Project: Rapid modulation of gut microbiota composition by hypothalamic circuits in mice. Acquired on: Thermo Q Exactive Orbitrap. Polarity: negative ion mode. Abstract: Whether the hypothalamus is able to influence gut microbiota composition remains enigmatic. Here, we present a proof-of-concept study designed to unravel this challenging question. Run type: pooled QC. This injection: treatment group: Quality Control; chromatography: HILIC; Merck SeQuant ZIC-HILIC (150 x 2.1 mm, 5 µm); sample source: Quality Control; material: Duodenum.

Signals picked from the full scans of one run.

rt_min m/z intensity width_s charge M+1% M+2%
17.00 153.1136 5.3e4 13 - - -
17.00 300.9010 4.3e4 71 - - -
17.00 286.9119 4.0e4 39 - - -
17.00 160.9771 3.0e4 23 - - -
17.05 90.9970 2.4e5 19 - - -
17.05 313.9307 1.1e5 23 - - -
17.05 210.9321 1.1e5 23 - - -
17.05 286.9505 8.2e4 132 - - -
17.05 217.9922 4.8e4 109 - - -
17.05 245.0545 4.6e4 32 - - -
17.10 208.9739 4.5e4 174 - - -
17.10 229.9374 4.3e4 23 - - -
17.16 225.0998 1.4e5 13 - - -
17.16 144.9245 6.0e4 100 - - -
17.16 254.0152 5.8e4 71 - - -
17.16 126.9063 4.3e4 42 - - -
17.16 209.9346 2.6e4 32 - - -
17.21 255.1098 1.4e5 16 - - -
17.21 248.9217 9.0e4 97 - - -
17.21 164.9485 6.4e4 45 - - -
17.21 248.0778 3.6e4 48 - - -
17.21 175.9697 3.0e4 39 - - -
17.21 260.9161 2.6e4 20 - - -
17.27 91.0276 4.2e5 52 - - -
17.27 201.1252 5.4e4 23 - - -
17.27 224.0415 4.7e4 138 - - -
17.27 103.0048 3.4e4 20 - - -
17.27 244.9856 3.0e4 23 - - -
17.32 98.0256 6.7e4 84 - - -
17.32 187.0985 4.9e4 68 - - -
17.32 238.9319 4.0e4 80 - - -
17.38 204.9249 3.4e4 52 - - -
17.43 229.0042 1.1e5 74 - - -
17.43 124.0415 4.0e4 202 - - -
17.43 295.2276 2.9e4 48 - - -
17.43 138.8615 2.8e4 19 - - -
17.48 68.9958 4.4e5 68 - - -
17.48 182.9977 1.2e5 132 - - -
17.48 99.0095 4.2e4 22 - - -
17.48 159.9873 3.5e4 77 - - -
17.48 196.9474 3.1e4 68 - - -
17.53 229.0061 7.9e4 77 - - -
17.53 113.0257 5.6e4 35 - - -
17.53 158.0832 4.5e4 216 - - -
17.53 400.2786 2.3e4 29 - - -
17.59 264.9340 4.0e4 67 - - -
17.59 209.9197 3.6e4 16 - - -
17.64 71.0139 2.1e5 306 - - -
17.64 88.9886 6.8e4 97 - - -
17.64 241.0944 6.6e4 22 - - -
17.64 96.0099 6.1e4 35 - - -
17.64 84.0096 4.3e4 35 - - -
17.64 192.0344 4.0e4 48 - - -
17.64 666.1621 2.8e4 26 - - -
17.64 134.0009 2.4e4 32 - - -
17.64 138.0320 2.4e4 19 - - -
17.70 180.9738 2.2e5 242 - - -
17.70 268.1049 9.5e4 16 - - -
17.70 115.0161 6.2e4 38 - - -
17.70 214.9540 3.2e4 35 - - -
17.70 74.0248 2.7e4 26 - - -
17.70 194.9896 2.5e4 29 - - -
17.70 157.0378 2.1e4 19 - - -
17.75 91.0286 2.8e5 13 - - -
17.75 211.0845 1.0e5 13 - - -
17.75 61.9900 3.7e4 42 - - -
17.75 453.2864 3.6e4 42 - - -
17.75 125.0005 2.7e4 16 - - -
17.80 171.9872 2.8e4 58 - - -
17.86 143.0361 3.8e4 58 - - -
17.86 139.0048 3.7e4 35 - - -
17.91 90.9806 3.9e5 19 - - -
17.91 138.8613 4.6e4 22 - - -
17.91 403.3065 4.4e4 64 - - -
17.91 183.0002 3.9e4 35 - - -
17.91 235.9263 3.8e4 45 - - -
17.91 154.9293 3.0e4 45 - - -
17.91 173.9664 2.6e4 22 - - -
17.96 68.9957 4.2e5 19 - - -
17.96 248.9602 1.3e5 229 - - -
17.96 343.8937 4.8e4 103 - - -
17.96 62.9853 4.5e4 106 - - -
17.96 126.9062 3.9e4 84 - - -
17.96 175.9696 2.8e4 29 - - -
18.02 182.9804 9.3e4 35 - - -
18.02 124.9851 5.0e4 58 - - -
18.02 248.8870 4.8e4 64 - - -
18.02 245.8945 3.8e4 29 - - -
18.02 286.9117 3.6e4 22 - - -
18.02 181.0375 3.4e4 48 - - -
18.02 292.9864 3.1e4 32 - - -
18.07 145.0880 2.9e4 26 - - -
18.12 91.0273 3.9e5 42 - - -
18.12 260.9156 4.1e4 87 - - -
18.18 172.9422 4.5e4 164 - - -
18.18 131.0473 3.0e4 22 - - -
18.23 68.9957 4.0e5 29 - - -
18.23 102.9496 3.9e4 29 - - -
18.28 129.9374 3.0e4 22 - - -
18.34 146.9733 6.8e4 90 - - -
18.34 113.0257 6.3e4 225 - - -
18.34 155.8752 3.6e4 68 - - -
18.34 219.0148 3.3e4 29 - - -
18.34 147.9712 2.9e4 94 - - -
18.34 158.9919 2.6e4 26 - - -
18.39 91.0274 3.6e5 55 - - -
18.39 91.0208 5.3e4 45 - - -
18.39 127.0412 4.0e4 39 - - -
18.39 780.4032 3.8e4 16 - - -
18.39 213.8837 3.2e4 26 - - -
18.44 246.1456 2.0e5 13 - - -
18.50 453.2847 3.5e4 29 - - -
18.50 316.9208 3.4e4 19 - - -
18.55 210.9694 3.6e4 39 - - -
18.55 194.9891 3.1e4 48 - - -
18.55 666.1628 2.8e4 39 - - -
18.61 159.9873 5.1e4 116 - - -
18.61 159.0673 4.0e4 91 - - -
18.61 244.9851 3.5e4 26 - - -
18.66 146.9609 6.7e4 58 - - -
18.66 143.0360 3.9e4 20 - - -
18.66 191.9292 2.7e4 52 - - -
18.66 136.0526 2.1e4 29 - - -
18.77 91.0175 9.7e4 32 - - -
18.77 265.9502 7.5e4 29 - - -
18.77 187.9423 5.0e4 58 - - -
18.82 182.9810 8.3e4 58 - - -
18.82 217.9922 3.9e4 23 - - -
18.82 209.9194 3.3e4 42 - - -
18.88 316.8742 3.4e4 29 - - -
18.93 182.9978 1.1e5 81 - - -
18.93 232.1302 1.1e5 13 - - -
18.93 115.0412 1.0e5 78 - - -
18.93 145.9508 4.3e4 142 - - -
18.93 162.8949 3.5e4 65 - - -
18.93 152.9969 3.0e4 49 - - -
18.93 210.8678 2.4e4 13 - - -
18.93 134.0188 2.3e4 16 - - -
18.99 68.9957 4.0e5 32 - - -
18.99 146.9730 7.0e4 113 - - -
18.99 114.9910 5.1e4 190 - - -
18.99 255.9215 2.6e4 23 - - -
19.04 375.2752 5.0e4 135 - - -
19.04 188.8955 3.2e4 65 - - -
19.04 187.9352 2.3e4 29 - - -
19.09 61.9865 6.1e4 48 - - -
19.15 91.0142 1.6e5 49 - - -
19.15 146.9840 6.6e4 168 - - -
19.20 91.0223 7.4e4 39 - - -
19.26 780.3665 3.0e4 33 - - -
19.31 90.9803 3.8e5 13 - - -
19.31 197.8527 3.4e5 19 - - -
19.31 195.8557 3.0e5 19 - - -
19.31 172.8310 2.3e5 26 - - -
19.31 199.8504 1.5e5 19 - - -
19.31 174.8298 1.0e5 16 - - -
19.31 201.8484 7.5e4 19 - - -
19.31 128.8792 4.8e4 145 - - -
19.31 403.3064 4.1e4 39 - - -
19.31 124.0415 2.8e4 20 - - -
19.31 173.9663 2.5e4 23 - - -
19.31 177.9533 2.5e4 26 - - -
19.36 170.8341 4.8e5 23 - - -
19.36 91.0280 4.0e5 16 - - -
19.36 168.8371 3.3e5 23 - - -
19.36 123.0626 3.0e4 29 - - -
19.36 257.9185 2.6e4 39 - - -
19.42 129.0318 4.6e4 161 - - -
19.47 209.9196 4.6e4 96 - - -
19.47 88.9885 4.6e4 84 - - -
19.47 137.0367 3.9e4 23 - - -
19.47 239.9039 3.8e4 68 - - -
19.53 226.9095 5.1e4 100 - - -
19.53 260.9159 4.5e4 52 - - -
19.53 255.8219 3.5e4 77 - - -
19.53 262.9109 2.8e4 32 - - -
19.58 91.0271 4.3e5 19 - - -
19.58 231.9436 1.1e5 90 - - -
19.58 170.9452 6.1e4 90 - - -
19.58 316.9210 4.5e4 58 - - -
19.58 183.8490 3.9e4 19 - - -
19.58 163.8738 3.9e4 126 - - -
19.58 143.0361 3.8e4 74 - - -
19.58 179.0571 2.6e4 23 - - -
19.58 195.9065 2.3e4 23 - - -
19.63 208.9740 4.6e4 103 - - -
19.63 171.9872 4.5e4 55 - - -
19.63 299.9188 4.1e4 32 - - -
19.63 302.9418 3.7e4 35 - - -
19.63 191.9294 3.7e4 19 - - -
19.63 292.8960 3.5e4 29 - - -
19.69 191.8558 5.2e5 100 - - -
19.69 75.0089 4.4e5 483 - - -
19.69 185.8664 3.4e5 100 - - -
19.69 122.8954 1.2e5 103 - - -
19.69 159.9662 5.3e4 51 - - -
19.69 316.9480 4.9e4 197 - - -
19.69 333.9381 4.0e4 42 - - -
19.69 210.8677 3.6e4 39 - - -
19.69 218.8764 3.0e4 74 - - -
19.69 154.9292 2.7e4 32 - - -
19.74 159.8796 4.5e5 94 - - -
19.74 90.9808 4.1e5 26 - - -
19.74 212.8852 1.8e5 84 - - -
19.74 143.8661 9.3e4 94 - - -
19.74 182.9828 9.0e4 19 - - -
19.74 204.9248 6.1e4 158 - - -
19.74 124.8923 5.0e4 68 - - -
19.74 394.8905 4.7e4 155 - - -
19.74 191.8627 3.8e4 29 - - -
19.74 386.8411 3.3e4 29 - - -
19.74 289.9015 3.1e4 26 - - -
19.79 161.8767 2.5e5 97 - - -
19.79 243.8991 2.1e5 87 - - -
19.79 159.9729 1.2e5 232 - - -
19.79 245.8946 8.9e4 77 - - -
19.79 182.8974 4.8e4 155 - - -
19.79 194.9894 4.3e4 39 - - -
19.79 343.8936 4.0e4 77 - - -
19.79 189.8542 3.9e4 19 - - -
19.79 134.0009 3.0e4 32 - - -
19.79 173.9662 2.9e4 29 - - -
19.79 453.2860 2.9e4 26 - - -
19.85 68.9958 4.0e5 77 - - -
19.85 141.8689 1.7e5 103 - - -
19.85 168.8879 1.1e5 74 - - -
19.85 190.8593 8.8e4 97 - - -
19.85 96.0098 6.2e4 97 - - -
19.85 188.8955 6.0e4 61 - - -
19.85 265.8769 4.9e4 87 - - -
19.85 154.9972 4.2e4 187 - - -
19.85 346.0556 4.0e4 100 - - -
19.85 144.0677 4.0e4 52 - - -
19.85 163.9299 3.6e4 84 - - -
19.85 172.9423 3.4e4 87 - - -
19.85 292.9860 3.3e4 16 - - -
19.90 90.9815 3.8e5 13 - - -
19.90 188.8621 1.4e5 94 - - -
19.90 215.8808 9.8e4 68 - - -
19.90 178.9211 4.5e4 90 - - -
19.90 125.0366 4.4e4 81 - - -
19.90 142.9972 4.2e4 219 - - -
19.90 135.9220 3.3e4 65 - - -
19.90 241.9892 3.0e4 35 - - -
19.90 170.8849 2.5e4 74 - - -
19.96 91.9908 6.9e4 26 - - -
19.96 153.9010 3.7e4 29 - - -
20.01 132.8690 6.1e5 210 - - -
20.01 116.9084 5.9e4 209 - - -
20.01 107.9950 5.7e4 39 - - -
20.01 187.9351 4.0e4 26 - - -
20.01 196.9211 3.8e4 39 - - -
20.01 315.8334 3.3e4 58 - - -
20.01 201.0386 2.6e4 39 - - -
20.06 241.8990 5.4e5 90 - - -
20.06 188.9337 6.4e4 71 - - -
20.06 127.9404 4.1e4 155 - - -
20.06 175.9818 4.0e4 45 - - -
20.06 209.0671 3.8e4 48 - - -
20.06 316.8749 3.1e4 23 - - -
20.06 255.9216 2.8e4 48 - - -
20.12 91.0275 3.2e5 35 - - -
20.12 186.8983 1.8e5 90 - - -
20.12 209.9495 5.4e4 48 - - -
20.12 90.9116 4.1e4 42 - - -
20.12 155.8753 3.6e4 122 - - -
20.17 181.9480 7.0e4 132 - - -
20.22 182.9971 8.9e4 58 - - -
20.22 240.9024 7.5e4 35 - - -
20.22 114.0208 3.6e4 32 - - -
20.28 213.8836 7.3e4 22 - - -
20.28 126.0211 4.0e4 38 - - -
20.33 91.0281 4.1e5 22 - - -
20.33 206.9222 4.3e4 103 - - -
20.33 145.9429 3.3e4 19 - - -
20.33 160.9632 2.4e4 39 - - -
20.38 189.9324 1.2e5 58 - - -
20.38 186.8650 5.1e4 48 - - -
20.38 182.9784 4.7e4 26 - - -
20.38 257.9189 2.5e4 29 - - -
20.49 90.9810 4.0e5 48 - - -
20.49 242.9436 3.9e5 51 - - -
20.49 91.0274 3.8e5 13 - - -
20.49 225.9269 2.2e5 71 - - -
20.49 164.9283 2.0e5 45 - - -
20.49 259.9335 1.8e5 48 - - -
20.49 121.0307 1.6e5 891 - - -
20.49 90.9899 1.2e5 29 - - -
20.49 327.9211 7.1e4 58 - - -
20.49 321.9043 6.0e4 32 - - -
20.49 146.9605 4.2e4 19 - - -
20.49 216.9672 3.2e4 26 - - -
20.54 191.9471 4.3e5 55 - - -
20.54 304.9139 1.9e5 29 - - -
20.54 218.9828 1.3e5 48 - - -
20.54 181.9184 7.3e4 51 - - -
20.54 286.9696 7.1e4 58 - - -
20.54 166.9253 6.0e4 42 - - -
20.54 178.9500 5.9e4 45 - - -
20.54 276.9238 5.4e4 55 - - -
20.54 188.9726 5.3e4 35 - - -
20.54 303.9598 3.8e4 45 - - -
20.54 300.9016 3.4e4 67 - - -
20.54 337.8768 3.0e4 45 - - -
20.54 344.9116 2.3e4 29 - - -
20.60 228.9991 1.6e5 141 - - -
20.60 138.8613 3.5e4 74 - - -
20.60 327.2331 2.4e4 51 - - -
20.65 208.9360 1.8e5 77 - - -
20.65 146.9624 1.3e5 19 - - -
20.65 372.9015 7.0e4 29 - - -
20.65 378.9184 4.2e4 55 - - -
20.65 294.8853 2.7e4 16 - - -
20.70 320.8864 9.3e4 55 - - -
20.70 91.0295 7.5e4 29 - - -
20.70 146.9731 7.3e4 29 - - -
20.70 91.0221 5.0e4 80 - - -
20.70 88.9886 3.5e4 22 - - -
20.76 235.9726 4.9e4 42 - - -
20.76 198.9082 3.9e4 51 - - -
20.76 135.9722 3.8e4 99 - - -
20.76 61.9898 3.3e4 45 - - -
20.76 389.8914 2.9e4 22 - - -
20.81 310.9310 1.5e5 64 - - -
20.81 232.9150 5.3e4 45 - - -
20.81 286.9506 4.9e4 96 - - -
20.81 209.0673 4.9e4 13 - - -
20.81 182.8975 4.8e4 192 - - -
20.81 130.0885 3.2e4 71 - - -
20.86 130.9935 4.1e4 106 - - -
20.86 354.9575 3.7e4 58 - - -
20.86 152.9970 3.0e4 58 - - -
20.86 194.0829 2.5e4 58 - - -
20.92 155.0473 4.4e4 71 - - -
20.92 193.0361 2.5e4 42 - - -
20.97 90.9815 3.8e5 16 - - -
20.97 143.0724 4.3e4 119 - - -
21.08 91.0121 1.4e5 29 - - -
21.08 171.1038 1.9e4 32 - - -
21.13 68.9958 3.7e5 58 - - -
21.13 313.9309 5.1e4 106 - - -
21.13 158.0833 3.8e4 180 - - -
21.13 157.0518 3.3e4 26 - - -
21.19 182.9976 1.0e5 70 - - -
21.19 90.9923 9.8e4 16 - - -
21.19 144.0314 3.9e4 51 - - -
21.19 302.9422 3.2e4 19 - - -
21.19 140.0365 2.4e4 13 - - -
21.24 91.0147 1.2e5 51 - - -
21.24 171.9873 4.0e4 109 - - -
21.29 75.0090 4.4e5 128 - - -
21.29 176.8442 3.5e4 45 - - -
21.29 195.9064 2.4e4 26 - - -
21.35 130.0521 4.0e4 83 - - -
21.35 162.8951 2.7e4 22 - - -
21.40 92.0107 8.3e4 58 - - -
21.40 129.0400 4.4e4 112 - - -
21.40 155.0474 4.0e4 115 - - -
21.40 209.9197 3.9e4 64 - - -
21.40 143.0363 3.2e4 35 - - -
21.40 218.8771 3.0e4 26 - - -
21.40 153.9011 2.7e4 32 - - -
21.45 91.0171 1.0e5 51 - - -
21.45 164.9580 6.3e4 151 - - -
21.45 68.9945 3.9e4 96 - - -
21.45 157.8844 3.6e4 115 - - -
21.45 255.9219 3.2e4 29 - - -
21.56 91.0976 3.5e4 13 - - -
21.56 186.8647 3.2e4 70 - - -
21.56 193.0363 3.0e4 22 - - -
21.61 68.9958 4.0e5 22 - - -
21.61 164.0726 4.7e4 67 - - -
21.61 295.2279 3.2e4 54 - - -
21.66 61.9899 3.7e4 16 - - -
21.72 90.9936 1.5e5 42 - - -
21.72 182.9977 9.4e4 38 - - -
21.72 136.9110 4.9e4 244 - - -
21.72 316.8747 3.9e4 38 - - -
21.72 157.9717 3.2e4 26 - - -
21.72 183.8492 3.1e4 90 - - -
21.77 154.9973 5.1e4 86 - - -
21.77 88.9886 4.1e4 90 - - -
21.77 134.0009 3.8e4 26 - - -
21.77 196.9476 3.3e4 38 - - -
21.77 173.9663 3.1e4 26 - - -
21.82 68.9958 3.9e5 13 - - -
21.82 131.0725 1.0e5 315 - - -
21.82 91.9907 8.4e4 29 - - -
21.82 126.9062 5.4e4 331 - - -
21.82 159.9874 5.2e4 147 - - -
21.82 208.9740 4.1e4 26 - - -
21.82 145.0882 3.8e4 26 - - -
21.88 203.9373 4.9e4 35 - - -
21.88 187.9351 4.9e4 32 - - -
21.88 260.9158 3.7e4 86 - - -
21.88 159.9663 3.6e4 99 - - -
21.88 144.0314 3.4e4 61 - - -
21.88 172.9424 3.1e4 45 - - -
21.93 117.0571 8.9e4 202 - - -
21.93 292.8960 4.0e4 32 - - -
